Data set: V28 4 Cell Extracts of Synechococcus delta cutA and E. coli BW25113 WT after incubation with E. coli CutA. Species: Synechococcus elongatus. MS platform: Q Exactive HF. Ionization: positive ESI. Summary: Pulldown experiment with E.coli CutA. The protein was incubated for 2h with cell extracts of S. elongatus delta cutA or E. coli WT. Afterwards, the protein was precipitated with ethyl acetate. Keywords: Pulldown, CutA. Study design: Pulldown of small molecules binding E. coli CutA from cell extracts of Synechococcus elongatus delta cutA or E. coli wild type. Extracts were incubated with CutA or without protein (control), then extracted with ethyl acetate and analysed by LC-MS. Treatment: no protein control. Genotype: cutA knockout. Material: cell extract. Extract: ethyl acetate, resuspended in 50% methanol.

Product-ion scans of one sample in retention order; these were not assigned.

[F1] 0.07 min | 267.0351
[267.032, 13%]
[265.020, 14%]
[252.983, 24%]
[229.001, 18%]
[167.029, 10%]
[91.058, 100%]
[73.047, 64%]

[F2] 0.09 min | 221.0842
[221.085, 10%]
[91.058, 100%]
[73.047, 45%]

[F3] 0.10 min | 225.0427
[225.042, 100%]
[211.009, 7%]
[209.029, 7%]
[93.055, 3%]
[91.058, 7%]
[73.047, 4%]

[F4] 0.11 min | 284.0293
[270.003, 55%]
[269.978, 100%]
[222.201, 47%]
[152.817, 20%]
[91.058, 41%]
[73.048, 19%]

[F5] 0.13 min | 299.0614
[299.061, 17%]
[285.028, 100%]
[283.050, 14%]
[268.996, 34%]
[227.041, 9%]
[151.987, 4%]
[97.934, 4%]
[91.058, 19%]
[73.047, 12%]
[58.889, 5%]
[52.915, 4%]

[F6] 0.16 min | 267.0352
[265.020, 16%]
[252.983, 25%]
[247.011, 17%]
[229.000, 27%]
[227.021, 11%]
[139.184, 8%]
[99.981, 10%]
[93.908, 9%]
[91.058, 100%]
[73.047, 50%]
[54.004, 10%]

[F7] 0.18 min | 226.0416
[226.043, 100%]
[224.515, 16%]
[104.466, 12%]

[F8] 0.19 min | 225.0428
[225.042, 100%]
[211.011, 7%]
[209.031, 7%]
[121.065, 2%]
[108.862, 2%]
[105.007, 2%]
[91.058, 4%]
[73.047, 4%]
[67.969, 2%]

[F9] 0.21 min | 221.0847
[221.085, 9%]
[114.074, 2%]
[111.080, 3%]
[93.037, 2%]
[91.058, 100%]
[73.047, 40%]
[57.071, 2%]

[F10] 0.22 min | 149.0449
[149.044, 67%]
[143.927, 17%]
[138.986, 21%]
[131.974, 10%]
[131.032, 14%]
[125.917, 16%]
[121.029, 23%]
[116.967, 10%]
[115.970, 39%]
[113.964, 14%]
[107.906, 38%]
[93.055, 16%]
[93.037, 52%]
[91.058, 100%]
[79.949, 14%]
[75.027, 24%]
[73.047, 44%]
[72.938, 18%]

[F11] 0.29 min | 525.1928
[409.132, 10%]
[311.095, 8%]
[293.085, 9%]
[292.090, 10%]
[274.091, 100%]
[248.062, 11%]
[230.052, 27%]
[158.043, 9%]
[126.976, 4%]

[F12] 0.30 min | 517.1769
[418.389, 4%]
[393.100, 4%]
[385.120, 8%]
[287.085, 14%]
[269.074, 7%]
[266.074, 83%]
[264.831, 5%]
[197.973, 4%]
[164.832, 4%]
[134.032, 100%]

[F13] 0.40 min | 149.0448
[149.045, 76%]
[121.029, 33%]
[117.934, 20%]
[97.008, 24%]
[93.037, 52%]
[91.058, 100%]
[75.027, 31%]
[73.047, 52%]

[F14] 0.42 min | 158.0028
[148.018, 3%]
[128.071, 3%]
[125.003, 100%]
[113.060, 5%]
[106.992, 23%]
[97.008, 35%]
[95.050, 3%]
[78.998, 10%]
[72.081, 5%]
[58.066, 3%]

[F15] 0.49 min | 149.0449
[149.046, 70%]
[131.992, 17%]
[121.029, 32%]
[93.037, 56%]
[91.058, 100%]
[75.027, 31%]
[73.047, 62%]

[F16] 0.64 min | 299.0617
[299.061, 100%]
[285.027, 15%]
[283.030, 18%]
[281.050, 4%]
[276.841, 4%]
[268.998, 5%]
[266.998, 5%]
[137.066, 26%]
[136.062, 48%]
[91.058, 6%]

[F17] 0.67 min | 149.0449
[149.045, 65%]
[121.028, 20%]
[97.928, 11%]
[93.037, 49%]
[91.058, 100%]
[88.886, 9%]
[75.027, 32%]
[73.047, 55%]

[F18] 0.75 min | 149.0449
[149.045, 68%]
[121.029, 31%]
[115.970, 16%]
[93.037, 42%]
[91.058, 100%]
[75.027, 30%]
[73.047, 53%]

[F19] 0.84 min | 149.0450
[149.045, 85%]
[121.028, 34%]
[115.970, 23%]
[93.037, 42%]
[91.058, 100%]
[75.027, 27%]
[73.047, 51%]
[62.974, 15%]

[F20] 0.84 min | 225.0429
[225.043, 100%]
[222.581, 6%]
[209.030, 4%]
[209.010, 3%]
[149.420, 4%]

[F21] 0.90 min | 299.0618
[299.062, 100%]
[285.028, 23%]
[283.030, 15%]
[264.729, 4%]
[157.847, 4%]
[115.067, 4%]
[91.058, 6%]
[89.875, 5%]
[85.865, 4%]
[70.987, 4%]

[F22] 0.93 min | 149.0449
[149.045, 100%]
[138.986, 13%]
[121.029, 28%]
[115.970, 20%]
[93.037, 60%]
[91.058, 98%]
[78.881, 12%]
[75.027, 31%]
[73.047, 50%]

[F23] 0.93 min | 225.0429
[225.042, 100%]
[208.069, 3%]
[170.793, 3%]
[115.909, 3%]

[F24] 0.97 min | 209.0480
[203.939, 45%]
[185.928, 12%]
[173.039, 22%]
[161.039, 14%]
[153.034, 32%]
[135.023, 100%]
[126.976, 10%]
[123.023, 36%]

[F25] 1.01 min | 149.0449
[149.045, 69%]
[121.028, 26%]
[115.970, 14%]
[93.037, 57%]
[91.058, 100%]
[75.027, 32%]
[73.047, 54%]
[67.093, 10%]

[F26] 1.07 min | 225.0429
[225.042, 100%]
[211.009, 3%]
[145.923, 3%]

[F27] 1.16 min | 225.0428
[225.042, 100%]
[211.011, 4%]
[71.049, 3%]

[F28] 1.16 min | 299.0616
[299.062, 100%]
[285.028, 24%]
[283.030, 14%]
[268.998, 10%]
[220.787, 11%]
[218.049, 5%]
[91.058, 10%]
[79.988, 4%]
[79.982, 4%]
[73.047, 6%]
[54.021, 4%]

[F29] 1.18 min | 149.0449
[149.045, 58%]
[131.048, 15%]
[121.028, 50%]
[116.966, 16%]
[115.970, 20%]
[93.037, 47%]
[91.058, 100%]
[75.027, 37%]
[73.047, 61%]

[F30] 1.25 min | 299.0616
[299.062, 100%]
[285.028, 20%]
[283.030, 21%]
[268.997, 11%]
[220.790, 15%]
[91.058, 6%]
[73.047, 5%]

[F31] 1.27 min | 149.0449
[149.045, 63%]
[121.028, 48%]
[115.970, 28%]
[115.855, 10%]
[93.037, 64%]
[91.058, 100%]
[75.027, 29%]
[73.051, 12%]
[73.048, 53%]
[65.039, 15%]

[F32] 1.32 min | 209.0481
[203.939, 45%]
[185.928, 9%]
[173.038, 20%]
[161.038, 10%]
[160.092, 9%]
[153.034, 30%]
[135.023, 100%]
[133.146, 8%]
[123.023, 52%]
[112.036, 8%]
[101.078, 11%]
[89.937, 8%]

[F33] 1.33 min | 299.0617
[299.062, 100%]
[285.028, 13%]
[283.030, 16%]
[268.999, 5%]
[251.010, 3%]
[223.824, 7%]
[182.895, 3%]
[91.058, 9%]

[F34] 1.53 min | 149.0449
[149.045, 53%]
[121.029, 34%]
[93.037, 42%]
[91.058, 100%]
[78.904, 11%]
[75.027, 31%]
[73.047, 44%]
[65.039, 10%]

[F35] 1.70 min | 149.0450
[149.045, 54%]
[138.986, 14%]
[121.029, 23%]
[115.970, 19%]
[93.043, 12%]
[93.037, 44%]
[91.058, 100%]
[75.027, 17%]
[73.047, 39%]

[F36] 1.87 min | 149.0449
[149.044, 57%]
[121.029, 36%]
[116.967, 11%]
[115.970, 17%]
[93.037, 50%]
[91.058, 100%]
[84.098, 10%]
[79.949, 10%]
[75.027, 38%]
[73.047, 48%]

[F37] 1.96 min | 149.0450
[149.045, 53%]
[121.029, 26%]
[115.970, 25%]
[93.037, 42%]
[91.058, 100%]
[75.027, 21%]
[73.047, 37%]

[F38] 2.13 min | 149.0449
[149.045, 78%]
[121.028, 41%]
[115.970, 20%]
[93.037, 49%]
[91.058, 100%]
[75.027, 24%]
[73.047, 50%]

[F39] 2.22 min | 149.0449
[149.045, 56%]
[121.040, 13%]
[121.028, 34%]
[113.869, 12%]
[93.037, 67%]
[91.058, 100%]
[75.027, 38%]
[73.047, 49%]
[65.039, 16%]

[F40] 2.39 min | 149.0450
[149.045, 59%]
[142.906, 13%]
[121.029, 23%]
[115.970, 13%]
[96.886, 12%]
[93.037, 50%]
[91.058, 100%]
[75.027, 29%]
[73.047, 45%]
